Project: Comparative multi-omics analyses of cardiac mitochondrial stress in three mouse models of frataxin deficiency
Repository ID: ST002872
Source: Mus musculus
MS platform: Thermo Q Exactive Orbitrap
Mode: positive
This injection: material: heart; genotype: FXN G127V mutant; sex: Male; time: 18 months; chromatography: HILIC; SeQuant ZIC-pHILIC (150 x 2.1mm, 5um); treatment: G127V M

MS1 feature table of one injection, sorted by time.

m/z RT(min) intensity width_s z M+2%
124.051 9.75 2.5e4 25 - -
218.139 9.75 2.4e4 12 - -
356.078 9.77 1.4e5 6 - -
293.053 9.77 1.3e5 6 - -
139.123 9.77 1.2e5 51 - -
392.288 9.77 1.2e5 8 - -
277.076 9.77 9.8e4 7 - -
230.140 9.77 9.7e4 45 - -
340.101 9.77 9.2e4 9 - -
362.083 9.77 7.1e4 5 - -
215.158 9.77 5.9e4 51 - -
149.060 9.77 5.6e4 55 - -
227.061 9.77 5.6e4 25 - -
112.076 9.77 5.4e4 11 - -
113.035 9.77 4.3e4 8 - -
198.113 9.77 3.3e4 16 - -
307.110 9.79 1.8e5 5 - -
296.066 9.79 1.4e5 5 - -
187.108 9.79 5.6e4 40 - -
301.093 9.79 5.2e4 7 - -
177.066 9.79 4.9e4 39 - -
542.233 9.81 2.5e5 6 - -
432.163 9.81 1.8e5 10 - -
411.162 9.81 1.7e5 6 - -
515.214 9.81 1.1e5 7 - -
164.136 9.81 5.6e4 23 - -
547.253 9.83 2.0e5 10 - -
416.185 9.83 1.6e5 24 - -
361.114 9.83 1.6e5 13 - -
548.255 9.83 1.3e5 5 - -
285.116 9.83 1.2e5 17 - -
417.201 9.83 9.4e4 10 - -
258.122 9.83 9.1e4 9 - -
251.185 9.83 8.6e4 23 - -
758.221 9.83 8.5e4 11 - -
325.154 9.83 3.6e4 6 - -
563.233 9.85 2.5e5 10 - -
259.107 9.85 9.4e4 13 - -
740.862 9.85 8.7e4 10 - -
345.137 9.85 7.8e4 9 - -
184.073 9.87 3.1e5 10 - -
230.045 9.87 2.6e5 21 - -
185.165 9.87 1.4e5 15 - -
129.102 9.87 1.3e5 52 - -
136.021 9.87 8.1e4 28 - -
782.387 9.87 5.7e4 10 - -
75.055 9.87 2.6e4 39 - -
170.033 9.89 2.1e5 32 - -
798.414 9.89 1.9e5 21 - -
679.339 9.89 1.1e5 15 - -
667.340 9.89 1.0e5 5 - -
658.359 9.89 1.0e5 16 - -
214.067 9.91 2.0e5 17 - -
985.032 9.91 6.3e4 14 - -
579.420 9.91 5.3e4 10 - -
520.250 9.93 3.2e5 12 - -
237.083 9.95 1.5e5 10 - -
132.446 9.97 2.5e5 18 - -
177.075 9.97 1.6e5 27 - -
578.416 9.97 1.4e5 18 - -
125.107 9.97 1.3e5 33 - -
929.483 9.99 1.4e5 15 - -
213.160 9.99 7.4e4 24 - -
87.055 9.99 5.6e4 21 - -
984.028 10.01 3.0e5 13 2 -
732.877 10.01 1.4e5 14 - -
863.949 10.03 1.9e5 17 - -
150.055 10.03 1.1e5 28 - -
544.259 10.03 6.6e4 16 - -
74.060 10.05 3.2e5 72 - -
787.925 10.05 1.6e5 13 - -
231.093 10.05 1.5e5 12 - -
263.169 10.05 1.1e5 7 - -
610.296 10.05 4.2e4 6 - -
132.091 10.07 3.3e5 6 - -
114.072 10.07 1.5e5 20 - -
363.161 10.07 1.4e5 18 - -
733.377 10.07 5.2e4 18 - -
245.136 10.09 1.6e5 21 - -
810.407 10.09 1.3e5 22 - -
376.176 10.11 2.9e5 12 - -
184.090 10.11 2.2e5 15 - -
798.913 10.11 1.4e5 8 - -
279.093 10.11 9.4e4 16 - -
183.062 10.11 9.1e4 20 - -
995.522 10.11 7.2e4 7 - -
547.268 10.13 3.3e5 24 - -
74.060 10.13 3.3e5 5 - -
127.032 10.13 1.9e5 17 - -
623.304 10.13 1.6e5 10 - -
201.117 10.13 1.4e5 12 - -
694.302 10.13 1.1e5 7 - -
102.091 10.13 9.7e4 5 - -
548.256 10.13 4.0e4 6 - -
112.051 10.15 3.2e5 63 - -
102.066 10.15 2.1e5 37 - -
156.074 10.15 2.1e5 11 - -
390.141 10.15 1.0e5 9 - -
152.082 10.15 9.5e4 11 - -
492.235 10.15 9.2e4 11 - -
154.050 10.15 8.5e4 9 - -
91.052 10.15 8.4e4 6 - -
684.202 10.15 8.2e4 29 - -
536.165 10.15 7.1e4 7 - -
645.286 10.17 1.3e5 9 - -
776.355 10.17 8.7e4 6 - -
587.232 10.17 8.2e4 6 - -
176.092 10.17 7.9e4 27 - -
456.162 10.17 7.4e4 9 - -
438.180 10.17 7.0e4 6 - -
186.034 10.17 6.1e4 17 - -
176.041 10.19 1.9e5 7 - -
514.217 10.19 1.6e5 7 - -
227.125 10.19 1.2e5 15 - -
126.103 10.19 1.0e5 17 - -
307.110 10.19 9.6e4 6 - -
142.123 10.19 7.8e4 13 - -
462.179 10.19 7.0e4 4 - -
116.107 10.19 5.9e4 19 - -
399.112 10.19 5.8e4 7 - -
496.216 10.19 5.7e4 7 - -
132.039 10.19 5.4e4 11 - -
85.028 10.19 3.7e4 5 - -
329.005 10.19 2.4e4 9 - -
114.063 10.21 2.1e5 11 - -
223.058 10.21 1.4e5 24 - -
405.129 10.21 1.2e5 5 - -
272.017 10.21 1.2e5 15 - -
90.052 10.21 1.0e5 9 - -
213.072 10.21 9.8e4 11 - -
139.123 10.21 9.2e4 17 - -
400.109 10.21 8.6e4 5 - -
457.168 10.21 8.3e4 6 - -
229.050 10.21 8.1e4 5 - -
166.055 10.21 7.7e4 14 - -
309.128 10.21 7.2e4 5 - -
227.223 10.21 6.8e4 6 - -
325.154 10.21 6.3e4 13 - -
327.008 10.21 5.9e4 7 - -
309.069 10.21 5.4e4 6 - -
228.054 10.21 2.6e4 7 - -
287.146 10.23 2.3e5 11 1 -
200.041 10.23 2.3e5 7 - -
180.044 10.23 1.5e5 20 - -
139.018 10.23 1.4e5 30 - -
481.167 10.23 1.3e5 6 - -
238.067 10.23 8.5e4 7 - -
199.039 10.23 8.3e4 11 - -
124.024 10.23 8.2e4 23 - -
163.116 10.23 7.5e4 12 - -
164.029 10.23 6.5e4 5 - -
251.185 10.23 6.0e4 34 - -
274.013 10.23 4.8e4 11 - -
104.107 10.26 2.0e5 22 - -
291.022 10.26 1.9e5 5 - -
140.011 10.26 1.6e5 11 - -
156.070 10.26 1.4e5 14 - -
144.066 10.26 1.1e5 17 - -
268.052 10.26 1.0e5 6 - -
153.033 10.26 9.2e4 7 - -
203.223 10.26 9.1e4 18 - -
126.067 10.26 8.8e4 9 - -
168.077 10.26 8.7e4 15 - -
144.102 10.26 8.7e4 11 - -
248.170 10.26 7.2e4 17 - -
140.082 10.26 7.1e4 10 - -
114.059 10.26 6.9e4 12 - -
177.124 10.26 5.9e4 11 - -
166.098 10.26 5.7e4 17 - -
127.050 10.26 5.6e4 11 - -
420.332 10.26 5.0e4 9 - -
234.077 10.28 1.9e5 7 - -
215.223 10.28 1.8e5 18 - -
356.078 10.28 1.6e5 6 - -
230.027 10.28 1.5e5 6 - -
158.165 10.28 1.2e5 15 - -
127.086 10.28 9.1e4 16 - -
173.021 10.28 8.3e4 7 - -
207.078 10.28 8.2e4 21 - -
186.185 10.28 8.0e4 18 - -
214.049 10.28 7.7e4 5 - -
184.046 10.28 7.3e4 7 - -
109.076 10.28 6.6e4 12 - -
759.221 10.28 6.5e4 11 - -
222.005 10.28 6.5e4 5 - -
86.071 10.28 6.0e4 11 - -
164.067 10.28 6.0e4 15 - -
610.184 10.28 5.2e4 10 - -
287.066 10.28 5.2e4 5 - -
111.092 10.28 5.2e4 14 - -
168.123 10.28 5.1e4 10 - -
203.114 10.28 5.0e4 5 - -
184.073 10.28 4.9e4 11 - -
185.092 10.28 4.8e4 10 - -
122.060 10.28 4.3e4 10 - -
358.197 10.28 4.0e4 10 - -
169.986 10.30 2.6e5 5 - -
157.074 10.30 2.2e5 16 - -
105.042 10.30 2.2e5 27 - -
92.016 10.30 1.6e5 13 - -
337.100 10.30 1.2e5 7 - -
230.140 10.30 9.6e4 15 - -
136.075 10.30 6.0e4 14 - -
180.087 10.30 5.6e4 17 - -
172.170 10.30 5.0e4 18 - -
153.102 10.30 4.2e4 6 - -
205.127 10.30 4.0e4 7 - -
180.066 10.30 3.3e4 9 - -
215.070 10.32 2.7e5 8 - -
465.099 10.32 1.7e5 5 - -
246.181 10.32 1.4e5 12 - -
360.056 10.32 1.2e5 5 - -
189.123 10.32 1.1e5 8 - -
162.076 10.32 8.9e4 9 - -
195.123 10.32 7.4e4 12 - -
164.092 10.32 6.7e4 9 - -
237.038 10.32 6.7e4 10 - -
112.087 10.32 5.5e4 13 - -
322.107 10.32 5.4e4 10 - -
185.056 10.32 4.8e4 11 - -
157.097 10.32 4.7e4 12 - -
123.092 10.32 4.5e4 9 - -
167.093 10.32 4.2e4 9 - -
248.149 10.32 3.9e4 12 - -
174.076 10.32 3.8e4 11 - -
144.982 10.32 3.7e4 9 - -
160.133 10.32 3.6e4 6 - -
735.100 10.34 2.4e5 5 - -
387.037 10.34 1.2e5 6 - -
487.067 10.34 1.0e5 6 - -
648.063 10.34 1.0e5 5 - -
249.110 10.34 9.0e4 8 - -
737.097 10.34 8.5e4 4 - -
985.129 10.34 8.0e4 5 - -
142.086 10.34 6.1e4 5 - -
308.091 10.34 4.3e4 9 - -
159.100 10.34 4.3e4 7 - -
156.102 10.34 4.0e4 7 - -
100.039 10.34 3.9e4 15 - -
860.115 10.36 1.2e5 5 - -
395.025 10.36 1.2e5 8 - -
120.056 10.36 7.3e4 13 - -
117.066 10.36 7.0e4 12 - -
252.144 10.36 7.0e4 16 - -
227.061 10.36 6.9e4 13 - -
131.118 10.36 6.7e4 10 - -
168.066 10.36 6.3e4 10 - -
758.221 10.36 6.1e4 19 - -
218.102 10.36 5.6e4 23 - -
230.186 10.36 5.5e4 8 - -
239.139 10.36 4.8e4 12 - -
699.575 10.36 4.7e4 7 - -
160.097 10.36 4.3e4 6 - -
115.073 10.36 3.1e4 9 - -
287.049 10.38 1.7e5 11 - -
189.030 10.38 1.6e5 19 - -
153.066 10.38 1.0e5 17 - -
219.098 10.38 9.5e4 6 - -
143.082 10.38 7.5e4 16 - -
259.092 10.38 7.1e4 12 - -
164.071 10.38 7.1e4 13 - -
190.050 10.38 6.5e4 14 - -
198.124 10.38 6.4e4 11 - -
151.054 10.38 6.1e4 7 - -
348.071 10.38 5.2e4 5 - -
172.097 10.38 5.2e4 7 - -
245.113 10.38 2.5e4 9 - -
330.010 10.40 2.4e5 23 - -
171.095 10.40 1.4e5 8 - -
161.092 10.40 7.6e4 4 - -
172.153 10.42 1.9e5 447 - -
349.118 10.42 1.7e5 10 - -
895.134 10.42 1.6e5 8 - -
398.021 10.42 1.3e5 17 - -
97.076 10.42 1.1e5 29 - -
159.157 10.42 9.9e4 11 - -
354.285 10.42 9.9e4 6 - -
318.130 10.42 9.7e4 5 - -
169.079 10.42 9.5e4 24 - -
697.603 10.42 9.2e4 7 2 -
215.158 10.42 8.9e4 4 - -
880.103 10.42 8.0e4 15 - -
161.071 10.44 1.3e5 9 - -
894.139 10.44 1.0e5 12 - -
823.115 10.44 4.8e4 6 - -
126.055 10.46 3.0e5 428 - -
168.048 10.46 2.9e5 15 - -
126.058 10.46 2.2e5 8 - -
126.001 10.46 2.1e5 15 - -
239.081 10.46 1.5e5 17 - -
144.048 10.46 1.5e5 18 - -
830.631 10.46 1.3e5 5 - -
85.048 10.46 1.2e5 5 - -
241.227 10.46 1.2e5 19 - -
255.028 10.46 8.1e4 14 - -
525.044 10.46 4.6e4 14 - -
202.123 10.48 2.6e5 63 - -
213.142 10.48 2.3e5 39 - -
413.998 10.48 2.3e5 20 - -
697.102 10.48 1.8e5 9 - -
128.013 10.48 1.8e5 17 - -
144.046 10.48 1.5e5 19 - -
273.019 10.48 1.4e5 17 - -
141.066 10.48 1.4e5 8 - -
84.057 10.48 5.2e4 12 - -
137.071 10.50 2.0e5 56 - -
130.022 10.50 1.8e5 17 - -
128.045 10.50 1.8e5 39 - -
630.074 10.50 1.7e5 12 - -
139.050 10.50 1.5e5 56 - -
770.118 10.50 7.2e4 12 - -
97.040 10.52 2.4e5 350 - -
877.111 10.52 2.3e5 13 - -
505.058 10.52 1.7e5 7 - -
270.010 10.52 1.7e5 13 - -
260.135 10.52 1.5e5 17 - -
128.107 10.52 1.4e5 17 - -
116.143 10.52 1.2e5 17 - -
878.107 10.54 3.3e5 15 - -
190.119 10.54 2.4e5 11 - -
149.071 10.54 1.8e5 24 - -
314.033 10.54 1.8e5 6 - -
115.087 10.54 1.7e5 6 - -
380.112 10.54 1.5e5 12 - -
71.902 10.54 6.2e4 6 - -
384.089 10.55 3.3e5 11 - -
111.055 10.55 2.8e5 454 - -
100.112 10.55 1.3e5 13 - -
127.061 10.57 1.2e5 14 - -
960.174 10.57 1.1e5 11 - -
85.052 10.57 5.0e4 8 - -
970.199 10.57 4.1e4 8 - -
110.007 10.57 3.3e4 14 - -
114.070 10.59 2.6e5 13 - -
87.044 10.59 1.6e5 13 - -
447.347 10.59 1.5e5 15 - -
304.176 10.59 1.2e5 7 - -
525.120 10.59 1.2e5 12 - -
834.659 10.59 5.8e4 8 - -
75.031 10.59 4.3e4 8 - -
899.162 10.61 2.4e5 11 - -
543.175 10.61 2.1e5 11 - -
126.040 10.61 2.0e5 15 - -
171.095 10.61 1.5e5 24 - -
793.204 10.61 1.3e5 10 - -
136.076 10.61 1.1e5 22 - -
86.060 10.63 2.0e5 27 - -
114.071 10.63 1.9e5 19 - -
668.190 10.63 1.3e5 12 - -
112.039 10.63 1.2e5 20 - -
169.080 10.63 9.8e4 35 - -
117.102 10.63 8.7e4 18 - -
140.034 10.63 7.6e4 19 - -
86.071 10.63 3.8e4 10 - -
959.674 10.65 1.8e5 5 1 -
147.038 10.65 1.3e5 11 - -
195.032 10.65 1.3e5 18 - -
228.232 10.65 1.1e5 38 - -
574.095 10.65 1.1e5 13 - -
294.060 10.65 1.0e5 10 - -
149.077 10.65 8.0e4 11 - -
120.081 10.65 7.2e4 16 - -
119.059 10.65 7.2e4 23 - -
174.128 10.67 1.8e5 48 - -
152.071 10.67 1.7e5 42 - -
139.018 10.67 1.5e5 12 - -
179.064 10.67 1.0e5 22 - -
139.087 10.67 9.5e4 27 - -
215.158 10.67 8.3e4 12 - -
162.055 10.67 7.7e4 22 - -
204.123 10.69 2.6e5 35 - -
194.118 10.69 2.3e5 441 - -
291.119 10.69 1.9e5 18 - -
154.134 10.69 1.8e5 13 - -
310.038 10.69 1.6e5 16 - -
140.002 10.69 1.5e5 86 - -
180.045 10.69 1.2e5 28 - -
100.051 10.69 1.0e5 37 - -
226.050 10.69 9.5e4 11 - -
279.093 10.69 9.3e4 39 - -
135.055 10.69 8.3e4 20 - -
267.076 10.69 8.1e4 11 - -
161.071 10.69 7.2e4 29 - -
758.222 10.69 7.2e4 51 - -
362.166 10.69 6.2e4 9 - -
152.056 10.69 6.0e4 12 - -
179.082 10.69 6.0e4 11 - -
759.222 10.69 5.6e4 15 - -
146.118 10.69 4.6e4 17 - -
773.078 10.71 3.1e5 8 1 30
544.103 10.71 1.7e5 6 - -
225.072 10.71 1.3e5 117 - -
182.032 10.71 1.2e5 35 - -
215.223 10.71 1.2e5 26 - -
230.140 10.71 1.2e5 30 - -
794.130 10.71 1.0e5 6 - -
359.193 10.71 9.8e4 13 - -
223.058 10.71 8.6e4 26 - -
419.088 10.71 7.8e4 7 - -
80.049 10.71 7.7e4 47 - -
